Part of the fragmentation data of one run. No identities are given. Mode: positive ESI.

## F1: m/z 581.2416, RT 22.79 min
147.1172 : 5.9
189.1641 : 1.8
239.0474 : 6.1
295.1097 : 3.2
337.0242 : 31.1
338.0276 : 2.0
393.0870 : 47.0
394.0903 : 4.4
469.1187 : 20.4
470.1214 : 2.5
525.1812 : 88.9
526.1845 : 14.0
581.2435 : 100.0

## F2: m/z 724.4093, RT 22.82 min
283.2693 : 18.2
309.2748 : 49.2
310.3110 : 32.2
364.3472 : 16.0
406.3112 : 17.5
407.1923 : 15.7
561.6308 : 14.8
638.2401 : 44.4
647.8804 : 15.0
661.5312 : 27.7
664.6725 : 15.2
666.5963 : 40.5
688.7776 : 31.9
689.5501 : 34.7
705.6723 : 31.0
706.7632 : 100.0
707.4664 : 72.6
715.6162 : 80.3

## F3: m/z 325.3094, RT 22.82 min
95.0851 : 54.8
97.1008 : 29.2
99.0802 : 16.7
109.1009 : 100.0
111.1166 : 34.2
121.1011 : 19.8
123.1167 : 81.7
125.1322 : 16.1
135.1170 : 15.9
137.1324 : 44.0
149.1324 : 23.4
151.1480 : 48.9
163.1481 : 18.9
165.1636 : 33.2
177.1635 : 16.4
191.1792 : 23.0
289.2882 : 16.0
307.2996 : 20.2

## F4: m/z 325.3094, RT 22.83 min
95.1132 : 6.7
99.1284 : 5.3
109.0960 : 10.8
111.1116 : 5.1
123.1274 : 13.7
125.1578 : 5.4
127.1481 : 4.2
137.1384 : 8.2
141.1672 : 4.0
151.1412 : 13.1
165.1813 : 18.4
183.1873 : 4.1
191.1818 : 10.3
193.1829 : 8.9
205.1895 : 4.9
251.2587 : 4.6
289.3098 : 37.5
307.2914 : 100.0

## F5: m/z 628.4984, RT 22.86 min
285.2700 : 2.1
329.3620 : 2.0
415.2405 : 3.7
473.3913 : 2.1
516.3993 : 3.6
583.5532 : 21.1
598.5146 : 2.4
610.7498 : 11.3
611.5329 : 100.0

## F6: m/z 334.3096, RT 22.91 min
95.0852 : 31.1
109.1010 : 24.2
123.1168 : 20.2
124.1120 : 15.0
127.1117 : 23.8
138.1277 : 12.3
141.1274 : 28.6
155.1430 : 17.7
169.1587 : 20.1
180.1746 : 88.2
190.1588 : 10.6
194.1904 : 11.6
208.1695 : 20.2
218.1902 : 11.5
236.2007 : 15.4
306.3152 : 20.0
316.2999 : 18.5
334.3098 : 100.0

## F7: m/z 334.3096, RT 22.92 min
81.1104 : 3.8
95.1313 : 3.1
123.1402 : 4.5
127.1234 : 8.4
141.1478 : 15.4
154.1788 : 3.4
168.1575 : 4.7
192.2189 : 4.4
194.1816 : 14.1
204.1237 : 4.8
206.1965 : 3.2
208.1580 : 40.0
218.1457 : 5.1
226.2193 : 3.3
232.2705 : 4.5
236.2433 : 3.2
246.2606 : 4.3
316.3428 : 100.0

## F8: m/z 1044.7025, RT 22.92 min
95.0852 : 2.3
99.0437 : 4.5
111.0437 : 2.6
133.0858 : 4.5
155.0698 : 2.3
171.1378 : 29.8
199.1689 : 3.7
227.2004 : 34.1
309.2783 : 100.0

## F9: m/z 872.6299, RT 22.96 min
309.2702 : 53.2
335.2406 : 2.5
353.2430 : 5.4
441.3188 : 5.1
547.3528 : 2.3
687.7515 : 2.4
811.6120 : 2.4
812.6614 : 5.0
854.1527 : 2.2
855.5934 : 100.0

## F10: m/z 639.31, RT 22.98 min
181.0262 : 3.6
313.1202 : 2.4
337.0232 : 2.8
338.0264 : 2.4
369.1825 : 21.1
377.0913 : 3.1
393.0867 : 3.8
394.0898 : 7.6
395.0914 : 6.9
433.1541 : 4.9
471.1229 : 3.1
526.1835 : 11.9
527.1870 : 29.2
555.2634 : 2.5
582.2462 : 20.0
583.2497 : 100.0
611.3264 : 20.4
639.3151 : 22.9

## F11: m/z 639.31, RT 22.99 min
369.1945 : 2.5
527.2214 : 3.0
582.3645 : 21.7
583.2656 : 100.0
583.9730 : 2.0
611.3459 : 23.6

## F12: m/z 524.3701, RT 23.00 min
184.0960 : 29.5
239.0758 : 2.0
469.1504 : 68.6
506.4433 : 100.0
507.4030 : 2.5

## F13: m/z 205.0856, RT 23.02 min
123.1514 : 3.4
135.1341 : 61.5
145.0969 : 5.3
149.0330 : 100.0
161.1319 : 4.1
163.1206 : 13.6
173.0893 : 2.5
177.1609 : 8.6
187.2299 : 25.4

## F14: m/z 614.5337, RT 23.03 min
140.1074 : 4.5
363.3618 : 2.8
460.4532 : 11.9
475.4071 : 30.8
501.6016 : 11.8
502.4514 : 100.0
503.3943 : 4.7
542.5590 : 2.7
596.5290 : 21.7
597.4245 : 5.5
599.4952 : 3.4

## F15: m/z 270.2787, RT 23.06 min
102.1349 : 6.2
111.1325 : 5.4
121.1089 : 4.6
126.0344 : 7.1
130.1374 : 3.3
140.0839 : 3.5
159.1645 : 5.9
186.2346 : 9.0
194.2010 : 7.6
200.1119 : 40.3
210.1136 : 5.0
212.2121 : 4.5
224.1122 : 4.3
228.1962 : 14.5
234.2354 : 16.7
238.1096 : 8.2
252.1844 : 100.0
253.2346 : 21.9

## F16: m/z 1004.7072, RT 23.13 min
309.2669 : 65.3
335.2984 : 4.3
353.2986 : 9.3
397.3547 : 2.6
441.2820 : 7.8
485.2582 : 2.8
529.4352 : 2.0
679.4425 : 4.2
899.7454 : 2.5
943.7134 : 3.0
987.1232 : 12.1
987.7861 : 100.0

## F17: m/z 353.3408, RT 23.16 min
95.0852 : 45.5
97.1008 : 44.1
109.1010 : 100.0
111.1166 : 55.4
121.1010 : 10.3
123.1167 : 77.9
125.1323 : 16.0
127.1117 : 21.0
135.1168 : 11.6
137.1324 : 51.8
149.1324 : 29.4
151.1480 : 67.9
165.1637 : 20.7
177.1636 : 13.2
191.1795 : 32.7
193.1951 : 14.6
233.2261 : 10.4
353.3364 : 11.8

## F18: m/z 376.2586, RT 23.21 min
95.1299 : 10.6
97.1046 : 7.4
99.0758 : 8.3
109.1093 : 14.1
113.0700 : 40.4
123.0911 : 13.8
131.1357 : 100.0
151.1934 : 7.8
205.2166 : 9.1
293.2817 : 38.7
302.2062 : 19.8
319.3027 : 11.7
320.3011 : 25.3
334.6674 : 10.7
341.4021 : 7.5
357.3383 : 16.0
358.3264 : 81.9
359.2376 : 37.8

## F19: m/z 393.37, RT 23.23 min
95.0874 : 3.2
109.1026 : 10.7
123.0946 : 6.0
149.1160 : 3.1
151.1453 : 12.7
165.1696 : 3.8
191.2152 : 5.8
193.2000 : 4.7
233.2014 : 6.4
271.1611 : 3.1
281.2334 : 2.9
337.0725 : 65.4
337.9763 : 5.7
347.3703 : 4.3
357.3962 : 9.0
375.4142 : 100.0
376.2950 : 83.8
393.3713 : 7.2

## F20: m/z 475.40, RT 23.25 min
209.1352 : 2.9
321.3246 : 13.3
363.2755 : 47.4
364.2642 : 5.0
401.2946 : 2.3
403.3727 : 4.2
419.1902 : 100.0
420.1104 : 2.2
457.2722 : 6.9
460.3698 : 10.7
461.4500 : 2.1

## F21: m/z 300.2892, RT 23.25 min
95.0852 : 13.7
97.1008 : 5.7
109.1010 : 10.0
111.1163 : 2.8
123.1167 : 5.5
137.1324 : 3.4
140.1429 : 4.5
149.0601 : 3.5
150.0629 : 5.1
156.1746 : 6.5
184.2060 : 6.0
239.2368 : 11.2
270.2791 : 12.1
272.2951 : 3.9
282.2788 : 38.4
282.3152 : 15.7
283.2630 : 100.0
300.2902 : 87.1

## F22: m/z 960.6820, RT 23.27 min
133.0860 : 10.8
171.1381 : 2.6
177.1122 : 2.3
227.2008 : 2.8
309.2786 : 100.0
310.2822 : 6.8

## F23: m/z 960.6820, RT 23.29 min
309.2873 : 59.0
335.2836 : 4.0
353.2855 : 7.8
397.2570 : 2.2
441.3400 : 5.7
485.3876 : 2.5
635.4988 : 2.5
899.6742 : 2.9
900.7069 : 3.6
943.6469 : 100.0

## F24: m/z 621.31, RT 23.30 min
353.1945 : 7.8
508.4935 : 2.3
509.3858 : 2.6
545.6207 : 2.2
565.2755 : 100.0
566.2698 : 15.1
603.4927 : 5.4
612.5580 : 2.5

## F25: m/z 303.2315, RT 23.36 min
135.1152 : 2.8
149.1551 : 9.2
163.2001 : 2.0
173.0133 : 4.9
177.1509 : 6.1
189.1304 : 2.2
191.1475 : 16.6
201.1238 : 100.0
205.0888 : 2.9
215.1956 : 2.5
217.2608 : 4.9
219.1522 : 14.8
233.1779 : 8.6
247.2078 : 3.2
285.2520 : 23.4

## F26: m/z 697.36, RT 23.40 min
133.0858 : 11.4
177.1120 : 2.8
309.2783 : 100.0
310.2817 : 48.2
639.3209 : 2.4

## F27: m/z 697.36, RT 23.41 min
283.2338 : 4.7
309.3166 : 42.9
310.3126 : 22.6
323.3925 : 3.3
441.4602 : 2.0
610.4274 : 7.6
637.4466 : 8.0
638.5661 : 2.0
639.4370 : 10.8
655.4899 : 2.7
678.7672 : 5.9
679.6454 : 69.8
680.5816 : 100.0

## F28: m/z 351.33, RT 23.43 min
123.1527 : 11.0
137.1000 : 6.2
149.1444 : 4.3
151.1729 : 18.0
163.2108 : 4.1
165.2045 : 4.7
191.2442 : 11.3
193.1795 : 4.6
207.2103 : 5.2
209.2109 : 3.6
239.2672 : 8.2
293.2802 : 39.6
295.2848 : 8.1
305.2771 : 4.1
309.3060 : 7.8
315.2851 : 17.9
333.3738 : 100.0
334.3514 : 3.9

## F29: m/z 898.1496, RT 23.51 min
227.1377 : 3.3
339.9670 : 17.5
496.1241 : 2.7
524.0543 : 100.0
524.6729 : 2.4
542.0721 : 33.6
868.2635 : 6.4
879.7263 : 2.2
880.8033 : 4.9
881.4132 : 10.7

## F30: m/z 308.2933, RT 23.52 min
97.1185 : 6.3
109.1161 : 7.9
111.1182 : 5.6
123.1489 : 9.3
151.1462 : 8.3
165.1556 : 21.4
179.2171 : 10.0
183.1587 : 11.3
193.2383 : 7.8
207.1940 : 11.6
211.1943 : 8.0
221.2035 : 4.7
225.1782 : 13.8
239.2019 : 5.8
253.1996 : 7.8
263.2860 : 12.5
273.3242 : 18.1
291.2664 : 100.0

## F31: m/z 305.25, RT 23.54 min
135.0487 : 28.7
137.0822 : 4.4
149.1004 : 19.1
151.1108 : 22.2
163.1371 : 9.0
165.1197 : 32.3
175.1187 : 100.0
177.1248 : 19.2
179.1790 : 7.4
189.1454 : 5.6
202.2047 : 5.5
203.1483 : 18.4
217.2629 : 10.8
221.2365 : 4.6
231.1435 : 11.2
249.1561 : 4.1
259.2118 : 6.3
287.2614 : 79.8

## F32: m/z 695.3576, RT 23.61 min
283.3481 : 11.1
307.2524 : 5.2
309.2889 : 7.1
311.3614 : 13.1
523.4282 : 8.0
532.3998 : 6.9
596.5067 : 5.5
601.6656 : 9.0
621.5057 : 4.9
635.5745 : 32.7
637.3131 : 23.9
639.3553 : 31.2
659.3755 : 7.6
664.7938 : 6.8
667.3560 : 5.5
677.6819 : 28.0
678.6018 : 100.0
687.0736 : 59.8

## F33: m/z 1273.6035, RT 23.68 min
247.1690 : 6.8
253.9523 : 6.5
263.1978 : 6.8
321.2083 : 7.3
337.0215 : 8.4
378.7286 : 7.0
469.0901 : 6.8
525.1759 : 30.8
526.1807 : 14.8
566.4200 : 6.4
581.2423 : 100.0
582.2451 : 67.6
598.8767 : 7.0
631.5522 : 7.4
637.3024 : 16.8
638.3082 : 17.0
817.9243 : 7.0
839.1193 : 7.1

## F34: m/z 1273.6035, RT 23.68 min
469.2142 : 3.9
525.2477 : 17.3
526.2543 : 8.7
581.3297 : 44.0
582.3105 : 35.6
637.4313 : 100.0
638.3995 : 93.2

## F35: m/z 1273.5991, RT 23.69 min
255.9683 : 2.4
393.0874 : 8.4
469.1140 : 3.7
519.2515 : 2.2
525.1812 : 22.0
581.2420 : 100.0
637.3052 : 26.1
794.2728 : 2.2
797.0745 : 2.1
872.4317 : 2.1
1135.2148 : 2.6
1216.1112 : 2.4

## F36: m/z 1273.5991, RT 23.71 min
469.1667 : 2.5
525.2061 : 14.4
581.3002 : 39.3
637.3800 : 100.0

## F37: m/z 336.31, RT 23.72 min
98.9840 : 4.4
112.0616 : 28.0
141.0700 : 16.1
151.0155 : 27.5
159.0804 : 12.2
163.0155 : 49.7
169.0762 : 6.5
175.0155 : 25.2
181.0260 : 7.5
187.0155 : 6.0
224.1871 : 35.9
225.1907 : 3.4
227.0469 : 25.2
239.0472 : 7.8
254.9816 : 5.1
257.0571 : 3.8
307.0131 : 3.4
336.3120 : 100.0

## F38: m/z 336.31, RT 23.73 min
83.0928 : 2.9
112.0819 : 24.6
163.0309 : 3.0
224.1883 : 100.0
301.3264 : 6.2
318.3599 : 4.4
319.3242 : 18.8
336.3066 : 9.8

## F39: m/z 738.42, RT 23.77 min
310.3209 : 7.1
311.2932 : 5.6
420.2464 : 2.2
598.3775 : 2.1
621.3409 : 2.6
637.4771 : 10.7
664.5694 : 3.6
678.7097 : 4.8
680.5789 : 4.4
682.3309 : 2.4
693.6310 : 9.6
696.3961 : 2.4
702.4360 : 2.7
703.6526 : 6.5
720.5285 : 20.6
721.5790 : 100.0
729.9348 : 4.8

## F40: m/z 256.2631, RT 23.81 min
86.0042 : 5.1
125.1062 : 11.0
137.0864 : 7.0
150.1431 : 4.0
157.1508 : 16.5
163.1202 : 6.3
172.2115 : 5.2
179.2131 : 5.5
183.1356 : 5.3
186.1651 : 5.7
196.2303 : 38.3
198.1611 : 4.1
199.2300 : 4.3
200.1990 : 11.7
203.2584 : 48.2
221.2756 : 82.3
238.2118 : 91.2
239.2718 : 100.0

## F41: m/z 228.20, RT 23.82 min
151.1847 : 3.5
175.1856 : 33.5
193.1805 : 87.3
193.7868 : 3.0
210.2685 : 13.6
211.1797 : 100.0

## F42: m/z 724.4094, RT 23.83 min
283.2736 : 6.3
309.2880 : 100.0
310.3201 : 20.4
353.2505 : 6.2
364.3257 : 12.6
387.1757 : 7.9
612.5820 : 6.3
637.3323 : 24.7
638.4167 : 18.7
661.4839 : 16.7
666.6226 : 9.7
679.5430 : 21.1
688.7361 : 9.8
689.5727 : 10.4
705.7795 : 12.4
706.6451 : 30.9
707.6078 : 72.1
715.6146 : 10.2

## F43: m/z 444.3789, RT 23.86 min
221.0760 : 6.5
257.2355 : 6.7
288.2200 : 6.2
317.2289 : 8.7
318.2684 : 33.7
325.2268 : 13.6
370.2845 : 8.4
371.3393 : 7.7
387.2010 : 8.6
388.2130 : 35.3
389.2255 : 21.9
398.1790 : 7.0
400.4171 : 7.0
409.2515 : 16.7
426.2873 : 100.0
427.3467 : 87.1
435.0942 : 10.4
435.7548 : 7.2

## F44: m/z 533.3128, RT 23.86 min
109.1003 : 17.7
123.1158 : 13.5
189.2305 : 10.2
247.2309 : 12.6
307.9472 : 14.7
377.3007 : 18.7
378.3047 : 33.0
410.7231 : 12.2
417.0374 : 12.1
419.3020 : 18.1
420.3044 : 100.0
421.3119 : 49.5
474.3138 : 11.7
496.5105 : 11.5

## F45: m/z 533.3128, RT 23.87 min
377.2648 : 7.0
378.4113 : 8.3
379.4111 : 8.9
392.4110 : 8.7
405.4344 : 12.0
419.3023 : 17.9
420.2906 : 56.1
421.3092 : 36.0
445.3330 : 4.6
473.3807 : 7.5
475.3353 : 11.9
477.2624 : 5.6
487.4874 : 5.9
497.5226 : 6.5
514.4952 : 10.6
515.4304 : 100.0
516.4279 : 19.6
524.6761 : 8.7

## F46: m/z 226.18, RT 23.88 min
93.0696 : 4.8
95.0852 : 16.6
107.0853 : 17.2
109.1010 : 4.1
111.0804 : 3.5
121.1010 : 8.8
131.0855 : 10.1
147.1168 : 6.5
149.1325 : 8.1
163.1481 : 29.0
173.1324 : 52.7
180.1746 : 19.2
181.1586 : 7.6
191.1431 : 16.5
198.1852 : 9.2
208.1695 : 29.3
209.1536 : 28.1
226.1802 : 100.0

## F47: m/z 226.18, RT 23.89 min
163.1366 : 4.4
173.1516 : 39.4
180.2146 : 2.1
191.1519 : 36.8
198.2287 : 2.2
208.1826 : 100.0
209.1370 : 56.9
209.7597 : 2.5

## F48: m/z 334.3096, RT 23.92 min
95.0852 : 36.5
109.1010 : 27.6
123.1168 : 20.8
124.1120 : 16.4
127.1116 : 21.0
138.1278 : 13.0
141.1275 : 26.4
155.1429 : 19.0
166.1589 : 54.0
169.1587 : 17.9
180.1746 : 67.9
204.1746 : 11.8
208.1697 : 12.9
218.1902 : 12.1
236.2006 : 13.6
306.3151 : 25.8
316.2996 : 18.3
334.3095 : 100.0

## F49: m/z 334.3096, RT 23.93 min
123.1160 : 4.3
127.1089 : 7.0
141.1117 : 11.7
168.1503 : 4.4
190.1871 : 3.6
192.1819 : 3.8
194.1757 : 24.0
204.1297 : 4.6
206.2014 : 3.7
208.1985 : 28.5
218.1874 : 5.7
222.2329 : 4.4
232.2194 : 5.0
234.2496 : 4.2
236.2793 : 3.9
246.2979 : 4.6
306.3768 : 3.5
316.3058 : 100.0

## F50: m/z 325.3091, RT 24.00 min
95.0852 : 19.6
97.1009 : 18.8
109.1010 : 30.3
111.1167 : 14.3
121.1011 : 8.1
123.1168 : 28.2
125.1322 : 6.7
135.0804 : 7.6
135.1168 : 8.2
137.1324 : 14.3
149.1326 : 10.3
151.1480 : 14.6
163.1480 : 7.4
165.1637 : 11.7
191.1798 : 5.9
289.2896 : 7.8
307.2992 : 12.0
325.3086 : 100.0

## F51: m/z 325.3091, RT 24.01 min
97.1036 : 2.8
99.0704 : 3.7
109.0987 : 5.4
111.0744 : 4.2
123.1168 : 10.2
125.1426 : 3.5
137.1162 : 7.3
139.1431 : 3.0
163.1465 : 3.9
165.1520 : 10.2
179.2066 : 4.1
181.1713 : 3.1
191.2061 : 4.4
205.1725 : 6.2
267.2235 : 3.8
289.2427 : 27.5
307.2802 : 100.0
308.2542 : 5.7

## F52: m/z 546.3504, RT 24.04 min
210.2137 : 3.2
427.3825 : 2.1
487.2973 : 100.0
488.4697 : 3.0
490.3219 : 4.8
501.4879 : 3.0
510.5187 : 4.6
511.4119 : 7.3
516.4208 : 5.8
527.5419 : 4.3
528.5180 : 39.3
529.4259 : 32.2

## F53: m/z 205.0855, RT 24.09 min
135.1439 : 34.6
147.1379 : 2.2
149.1368 : 100.0
177.1806 : 3.7
187.1965 : 14.1

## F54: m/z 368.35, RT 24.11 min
123.1095 : 3.7
228.1131 : 7.1
270.2622 : 2.2
309.3135 : 2.3
312.2081 : 6.1
319.3118 : 5.7
322.2913 : 2.3
323.3809 : 2.4
326.3506 : 8.7
332.3203 : 2.3
337.3587 : 4.2
340.3278 : 100.0
350.3185 : 48.9
351.3032 : 7.9
368.3449 : 19.6

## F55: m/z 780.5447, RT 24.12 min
99.0438 : 2.5
111.0439 : 2.4
133.0860 : 4.3
155.0704 : 2.4
171.1381 : 16.3
199.1695 : 2.0
227.2008 : 18.3
309.2787 : 100.0

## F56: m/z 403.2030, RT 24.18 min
149.1479 : 2.8
249.1537 : 2.7
263.1924 : 3.2
281.2265 : 2.1
291.2046 : 7.3
319.3467 : 2.2
329.1260 : 5.2
345.3427 : 3.6
347.2435 : 100.0
357.4420 : 2.3
384.4298 : 2.8
385.3557 : 31.5
386.4346 : 2.5

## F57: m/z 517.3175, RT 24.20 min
283.2133 : 4.2
457.4712 : 2.4
459.3445 : 3.4
461.2583 : 5.1
471.3841 : 3.1
475.3926 : 2.3
481.3507 : 100.0
499.3575 : 28.0
500.4226 : 6.8

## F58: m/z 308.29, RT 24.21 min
109.0849 : 4.3
121.1245 : 6.3
147.1283 : 5.4
149.1671 : 4.6
152.0621 : 10.5
163.1566 : 5.5
175.1971 : 4.3
180.2325 : 7.3
194.2485 : 11.9
220.2785 : 18.5
238.2984 : 5.4
252.2372 : 10.8
253.2175 : 5.6
272.1839 : 9.7
273.3319 : 15.7
276.2486 : 8.2
290.2791 : 100.0
291.2675 : 29.1

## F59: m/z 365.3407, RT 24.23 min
95.0891 : 3.7
109.1131 : 6.6
123.0986 : 14.3
149.0948 : 3.9
151.1315 : 5.7
177.2308 : 3.7
191.2427 : 4.7
193.2451 : 3.5
205.2027 : 4.3
221.1591 : 3.8
253.1361 : 11.9
291.2793 : 6.4
307.3210 : 11.9
309.3582 : 15.2
323.2469 : 3.5
329.3654 : 15.0
347.3615 : 100.0
348.3358 : 4.9

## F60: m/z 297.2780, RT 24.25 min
123.1488 : 4.6
139.1318 : 3.5
143.1491 : 5.1
157.2006 : 4.0
163.2063 : 3.7
171.0630 : 6.2
185.2336 : 8.9
199.1133 : 17.0
213.1856 : 12.2
227.2663 : 12.3
237.2283 : 4.4
241.2195 : 12.5
247.3116 : 9.1
251.2052 : 5.1
255.2342 : 4.4
261.2307 : 23.4
265.2843 : 38.4
279.2520 : 100.0

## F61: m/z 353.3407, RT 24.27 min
95.0852 : 44.6
97.1009 : 46.9
109.1010 : 100.0
111.1166 : 59.2
123.1168 : 83.4
125.1324 : 18.6
127.1116 : 19.4
135.1168 : 13.2
137.1325 : 48.5
149.1324 : 31.0
151.1480 : 70.1
163.1481 : 9.9
165.1638 : 19.7
177.1638 : 15.2
179.1793 : 10.6
191.1795 : 36.1
193.1949 : 12.8
353.3412 : 13.1

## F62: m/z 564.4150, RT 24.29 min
282.2883 : 2.1
309.3069 : 3.7
424.3026 : 2.3
480.4218 : 100.0
508.3847 : 42.9
546.4895 : 6.5
547.4440 : 17.8

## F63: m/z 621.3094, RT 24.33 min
415.1741 : 2.9
509.2701 : 2.3
565.2566 : 100.0
566.2249 : 16.3
602.5082 : 2.2
603.4736 : 5.6
612.1567 : 4.5

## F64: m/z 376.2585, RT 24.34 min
83.0871 : 13.6
85.1101 : 8.2
95.0035 : 8.6
111.1078 : 6.0
113.0403 : 32.2
131.0411 : 100.0
137.1595 : 5.9
149.0838 : 5.7
235.2072 : 5.8
253.2746 : 5.8
293.1604 : 24.4
302.2758 : 14.9
320.2807 : 5.7
331.3235 : 5.7
340.3544 : 5.5
357.3065 : 28.4
358.3043 : 79.2
359.2119 : 12.1

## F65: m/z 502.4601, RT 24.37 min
140.1302 : 8.5
251.1871 : 3.5
363.3155 : 47.0
389.4061 : 9.5
390.3387 : 100.0
484.4271 : 5.3
485.3905 : 5.6
502.4569 : 41.7

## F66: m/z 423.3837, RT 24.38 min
95.0852 : 21.5
97.1009 : 16.1
109.1010 : 55.7
111.0804 : 11.2
111.1166 : 19.2
121.1011 : 9.7
123.1168 : 39.4
137.0961 : 7.9
137.1325 : 22.5
139.1119 : 8.9
149.1325 : 12.6
151.1481 : 37.4
163.1481 : 16.9
165.1637 : 10.6
177.1636 : 8.6
191.1796 : 13.8
387.3622 : 21.3
405.3723 : 100.0

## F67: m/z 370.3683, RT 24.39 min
99.0800 : 2.3
106.0860 : 8.9
109.1012 : 4.2
111.1164 : 3.1
116.0704 : 2.2
123.1167 : 2.5
127.1114 : 2.7
155.1424 : 2.5
256.2652 : 2.3
267.2675 : 2.8
309.2779 : 6.8
310.3086 : 2.5
324.3260 : 9.0
335.2957 : 4.0
341.3598 : 3.4
342.3637 : 11.0
352.3571 : 60.0
370.3676 : 100.0

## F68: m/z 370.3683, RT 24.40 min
270.2766 : 2.1
310.3496 : 3.8
314.3145 : 3.2
315.2633 : 2.4
335.2981 : 2.4
342.3782 : 7.1
352.4190 : 100.0
353.3149 : 40.6
355.1965 : 2.5
370.3675 : 15.4

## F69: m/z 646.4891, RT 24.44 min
475.4564 : 9.4
492.3826 : 7.4
518.4661 : 5.1
534.3987 : 100.0
535.3940 : 2.4
541.4827 : 10.9
574.5953 : 3.9
585.5763 : 2.1
599.5435 : 22.4
600.5207 : 3.0
628.5214 : 3.0
631.5264 : 24.0

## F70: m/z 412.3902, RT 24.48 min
290.2954 : 10.2
311.3559 : 4.6
326.2380 : 4.1
338.3452 : 4.1
339.3878 : 6.0
342.3896 : 4.1
352.4261 : 9.9
354.4121 : 9.7
355.3522 : 9.7
356.2915 : 41.5
357.2072 : 5.5
370.3497 : 4.6
377.3975 : 11.5
380.4032 : 4.6
384.4601 : 5.6
393.4380 : 10.2
394.4231 : 100.0
395.3702 : 89.7

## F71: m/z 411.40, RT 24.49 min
148.9977 : 11.5
233.1790 : 5.2
271.1763 : 5.0
289.1642 : 27.6
299.2935 : 6.0
309.3201 : 4.5
337.3412 : 7.8
338.3127 : 4.4
351.3809 : 10.3
353.4085 : 4.2
355.2790 : 63.2
356.2304 : 5.9
365.3989 : 8.1
366.3294 : 5.0
375.3940 : 18.4
383.4270 : 7.2
393.3336 : 100.0
394.3570 : 23.2

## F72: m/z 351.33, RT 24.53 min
95.1124 : 4.4
109.0865 : 13.5
123.0967 : 11.5
137.0634 : 9.1
151.1489 : 14.1
165.1535 : 6.9
189.1834 : 4.5
191.1705 : 7.3
193.1782 : 5.0
205.1771 : 4.0
239.2127 : 7.2
275.2496 : 5.4
293.2598 : 59.8
295.1980 : 5.6
309.3254 : 8.9
315.2949 : 14.1
333.3189 : 100.0
334.3395 : 6.0

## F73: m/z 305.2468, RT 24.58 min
109.1010 : 4.9
123.1169 : 2.5
135.0804 : 27.4
147.0804 : 3.7
149.0960 : 10.5
151.0752 : 28.4
161.0960 : 4.6
163.1115 : 2.7
165.0909 : 23.0
165.1637 : 2.3
175.1116 : 41.6
177.1272 : 4.2
179.1067 : 3.4
189.1275 : 3.6
203.1433 : 7.0
217.1586 : 3.9
287.2368 : 3.3
305.2469 : 100.0

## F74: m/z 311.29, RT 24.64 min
109.1219 : 11.1
111.1253 : 8.3
123.1053 : 12.9
125.1037 : 6.2
127.1360 : 5.3
137.1125 : 7.1
149.1348 : 16.7
151.1102 : 14.4
163.2088 : 4.8
167.1649 : 7.9
179.1988 : 5.4
183.2204 : 5.5
191.2253 : 19.1
205.2347 : 5.9
253.1654 : 5.0
255.2127 : 9.1
275.2888 : 48.7
293.3123 : 100.0

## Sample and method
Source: Homo sapiens
Acquired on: LTQ Orbitrap Velos
Material: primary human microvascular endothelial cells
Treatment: icMERS-CoV infection
Method: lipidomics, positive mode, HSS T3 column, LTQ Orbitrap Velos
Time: 48 h
Extract: MPLEx chloroform phase (lipids)
Dataset: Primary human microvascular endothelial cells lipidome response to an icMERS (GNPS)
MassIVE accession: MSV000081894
